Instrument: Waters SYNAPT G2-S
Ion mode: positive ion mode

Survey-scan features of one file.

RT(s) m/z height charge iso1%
1355 846.7082 8.7e2 - -
1355 112.1125 8.3e2 - -
1355 702.4108 7.9e2 - -
1355 611.3546 7.2e2 - -
1355 786.5871 5.6e2 - -
1355 207.1862 4.5e2 - -
1355 354.2826 4.4e2 - -
1355 116.8917 4.4e2 - -
1355 271.1541 3.8e2 - -
1355 304.7435 3.6e2 - -
1358 357.0660 7.4e2 - -
1358 523.3015 5.7e2 - -
1358 805.4150 5.6e2 - -
1358 367.1558 5.5e2 - -
1358 782.1362 5.4e2 - -
1358 693.4604 5.0e2 - -
1358 473.3232 4.9e2 - -
1358 278.1079 4.9e2 - -
1358 407.3355 4.5e2 - -
1358 848.7669 4.3e2 - -
1358 697.6514 4.2e2 - -
1358 709.1234 4.0e2 - -
1358 759.5805 3.7e2 - -
1363 164.1284 1.3e3 - -
1363 551.4989 7.6e2 - -
1363 605.3947 6.7e2 - -
1363 732.5422 5.8e2 - -
1363 577.5170 5.1e2 - -
1363 837.6060 5.1e2 - -
1367 227.1838 7.3e2 - -
1367 459.2765 6.0e2 - -
1367 759.5575 5.1e2 - -
1367 416.0354 4.8e2 - -
1367 251.0466 4.8e2 - -
1367 737.4903 4.3e2 - -
1367 227.1997 3.9e2 - -
1371 813.6312 8.0e2 - -
1371 829.6452 7.0e2 - -
1371 556.4392 6.1e2 - -
1371 570.5969 4.9e2 - -
